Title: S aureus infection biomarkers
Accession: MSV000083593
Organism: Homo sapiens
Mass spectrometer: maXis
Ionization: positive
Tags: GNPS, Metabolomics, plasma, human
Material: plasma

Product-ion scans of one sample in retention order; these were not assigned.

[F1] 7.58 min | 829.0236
below 10%	645.4839	481.2598	177.1104	146.9806
10-30%	310.2814	133.0833
above 30% of base peak	309.2773	184.0728

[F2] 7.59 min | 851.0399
below 10%	177.1127
10-30%	310.2799	184.0714	133.0843
above 30% of base peak	309.2779

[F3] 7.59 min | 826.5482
below 10%	177.1107	146.9817
10-30%	310.2810	133.0838
above 30% of base peak	309.2774	184.0717

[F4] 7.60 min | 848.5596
below 10%	177.1111	133.0830
10-30%	310.2816	184.0710
above 30% of base peak	309.2770

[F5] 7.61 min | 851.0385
below 10%	177.1102
10-30%	310.2814	184.0709	133.0853
above 30% of base peak	309.2770

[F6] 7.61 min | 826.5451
below 10%	645.4891	481.2635	265.2501	177.1105
10-30%	310.2818	133.0841
above 30% of base peak	309.2783	184.0721

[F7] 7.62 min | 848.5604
below 10%	393.2060	177.1098
10-30%	310.2809	184.0726	133.0837
above 30% of base peak	309.2772

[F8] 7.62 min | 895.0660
below 10%	393.2075	261.1321	177.1103
10-30%	310.2801	133.0838
above 30% of base peak	309.2772

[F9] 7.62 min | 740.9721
below 10%	261.1292	177.1122	133.0840	109.0998
10-30%	310.2810
above 30% of base peak	309.2773	184.0722

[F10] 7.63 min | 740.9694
below 10%	133.0849
10-30%	310.2821
above 30% of base peak	309.2769	184.0719

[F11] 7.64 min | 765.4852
below 10%	186.0761
10-30%	309.2768	185.0748
above 30% of base peak	184.0718

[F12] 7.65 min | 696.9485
below 10%	309.2363	184.0720	113.0615
10-30%	310.2804	265.2502
above 30% of base peak	309.2776

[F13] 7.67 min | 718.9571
below 10%	577.5249	185.0749	133.0852
10-30%	310.2830
above 30% of base peak	309.2780	184.0719

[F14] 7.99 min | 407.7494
below 10%	336.1810	334.1628	263.2567	257.9997	239.0576	225.0456	203.0191	199.0264	191.0039	183.0289	181.0268	176.9806	174.9872	170.9909	169.0335	169.0076	167.0367	142.9940	133.0989	130.9982	86.0953
10-30%	189.0077	185.0087	163.0125	124.9980
above 30% of base peak	264.2672	184.0712

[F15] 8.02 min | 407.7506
below 10%	354.2061	334.1676	283.2617	265.2692	256.0079	231.9266	199.0259	195.0298	190.9977	185.0725	166.9999	165.0172	157.0119	143.0000	104.1058	102.0905
10-30%	264.2674	189.0034	185.0072	181.0271	174.9872	163.0142	124.9970
above 30% of base peak	184.0713

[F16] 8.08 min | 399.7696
below 10%	357.2362	346.3146	340.2162	337.1572	331.2236	312.9642	274.0096	272.9830	262.2472	261.9971	254.9264	242.0043	228.9401	224.0392	220.0577	216.9781	214.9245	188.9967	185.0856	184.0293	183.0037	117.9576	116.9707	109.0995	98.9809	86.0971
10-30%	338.2031	319.1934	313.2023	256.0015	163.0100	125.0002
above 30% of base peak	339.2215	337.2043	264.2722	184.0702

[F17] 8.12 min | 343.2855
below 10%	341.2693	223.2203	190.9916	185.0755	184.0410	166.0654	86.0940
10-30%	265.2733	124.9958
above 30% of base peak	264.2657	184.0723

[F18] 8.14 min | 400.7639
below 10%	339.2175	337.1984	319.1890	313.1992	273.9906	272.9964	256.0895	236.0631	234.0241	222.0406	184.0218	163.0107	133.9742
10-30%	264.2666	185.0756	124.9971
above 30% of base peak	184.0715

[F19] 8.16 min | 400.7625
below 10%	337.2054	313.1974	274.0040	258.0053	226.0404	184.0210	163.0152	124.9980
10-30%	339.2226	264.2646
above 30% of base peak	184.0731

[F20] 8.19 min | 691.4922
below 10%	185.0770	133.0805	95.0832
10-30%	184.0713
above 30% of base peak	691.4999

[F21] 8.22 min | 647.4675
below 10%	203.0047	189.1604	133.0828
10-30%	184.0726
above 30% of base peak	647.4700

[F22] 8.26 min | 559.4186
below 10%	223.0305	184.0739	125.0034	106.0391
above 30% of base peak	559.4207

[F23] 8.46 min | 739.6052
10-30%	385.2338	382.2962
above 30% of base peak	381.2962	184.0716

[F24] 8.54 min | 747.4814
below 10%	603.5331
10-30%	386.2370
above 30% of base peak	385.2339	184.0726

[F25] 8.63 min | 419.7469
below 10%	241.0392	229.0390	221.0862	215.0206	203.0206	200.9828	190.9979	185.0728	183.0285	181.0472	176.9850	170.9733	142.9985	134.9925
10-30%	257.9998	225.0378	217.0462	185.0116	181.0133	178.9801	174.9874	170.9940	169.0142	167.0059	164.9968	157.0133	153.9973	144.9774	140.9831	130.9988	124.9985	116.9835	86.0944
above 30% of base peak	189.0030	184.0714	163.0147

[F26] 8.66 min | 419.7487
below 10%	225.0411	209.0117	205.0167	197.0116	191.0018	187.0049	177.0199	165.0204	156.9922	154.9934	153.0070	144.9923	143.0006
10-30%	358.1673	223.0276	217.0314	211.0235	203.0175	199.0206	186.9849	185.0103	183.0296	181.0225	179.0091	174.9888	170.9974	168.9929	166.9967	157.0158	140.9848	131.0019	124.9967	86.0938
above 30% of base peak	189.0057	184.0724	163.0140

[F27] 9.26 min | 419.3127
below 10%	218.0206	211.0291	209.0047	203.0254	191.0129	187.0010	181.0146	177.0208	167.0003	155.0013	140.9908	124.9962
10-30%	185.0175	169.0145	163.0095
above 30% of base peak	184.0716	149.0216

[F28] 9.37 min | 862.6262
below 10%	844.6185	603.5278	600.5028	599.5010	442.2959	283.9973	256.2602	253.2726	252.2694	191.0743	147.0463	133.0805
10-30%	521.5103	502.4925	441.3013	282.2772	265.2697	185.0715
above 30% of base peak	520.5040	264.2659	184.0720

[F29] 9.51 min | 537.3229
below 10%	499.2111	477.3048	363.1705	327.1075	307.0931	256.2638
10-30%	499.2758	421.2380	366.1653	310.1069	299.3158	283.2826	281.2980	254.0447
above 30% of base peak	365.1659	309.1066	282.2782	253.0415

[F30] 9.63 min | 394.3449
below 10%	323.2600	322.2491	265.2652	264.2700	236.2321	185.0760	184.0710	135.0978
10-30%	134.0950
above 30% of base peak	394.3452

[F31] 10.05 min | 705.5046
below 10%	703.4463	524.3038	444.3225	323.0852
10-30%	523.3004	443.3289	185.0745
above 30% of base peak	705.5059	184.0724

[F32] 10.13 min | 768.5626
below 10%	766.8747	766.8353	765.5322	629.5500	626.5225	517.3683	361.2740	359.2509	339.2910	330.2806	185.0695	146.9783	131.0855	124.9940	95.0841
10-30%	628.5369	625.5349	341.3023	203.1747
above 30% of base peak	627.5330	184.0726

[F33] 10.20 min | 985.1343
below 10%	982.6420	898.0818	437.2358	349.1814	299.0610	199.0962	191.0668	189.1014	173.0732	166.0875	147.0442	135.0905	89.0635
10-30%	310.2786	308.2603	307.2568
above 30% of base peak	985.1362	309.2776

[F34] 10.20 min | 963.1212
below 10%	961.5963	788.5361	657.4457	525.3563	481.2625	393.2029	351.2824	349.1815	308.2658	307.2331	283.2601	248.2434	217.1026	189.0925	177.1085	95.0893	87.0451
10-30%	310.2795	307.2666	133.0850
above 30% of base peak	963.1168	309.2783

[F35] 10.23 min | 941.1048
below 10%	939.3821	938.4091	657.3782	570.3261	481.2525	440.7827	365.2019	311.2824	289.2416	287.1449	283.2588	191.0778	147.0457	133.1019	133.0811	89.0583	87.0475
10-30%	310.2796	308.2640	307.2686
above 30% of base peak	941.1093	309.2784

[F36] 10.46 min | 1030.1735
below 10%	702.4122	372.1729	353.2964	305.1673	283.2609	179.1755	177.1109	147.0479	145.0664	101.0607	99.0419
10-30%	310.2806
above 30% of base peak	1030.1820	309.2775

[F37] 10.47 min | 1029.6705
below 10%	1027.6907	1026.1427	950.6761	945.1051	437.2390	391.1847	309.2232	283.2714	265.1629
above 30% of base peak	1029.6586	310.2825	309.2756

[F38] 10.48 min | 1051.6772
below 10%	972.6368	613.3458	570.3481	311.2885	265.2518	133.0854
10-30%	310.2823	283.2669
above 30% of base peak	1051.6783	309.2762

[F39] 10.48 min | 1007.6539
below 10%	1006.1318	481.2562	393.1986	283.2569	133.0835
10-30%	310.2801
above 30% of base peak	1007.6578	309.2734

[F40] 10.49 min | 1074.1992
below 10%	986.6516	986.1522	613.3356	569.3129	525.2896	481.3499	283.2629	265.2513	221.1412	147.0428
10-30%	310.2823	177.1096	133.0838
above 30% of base peak	1074.1927	309.2773
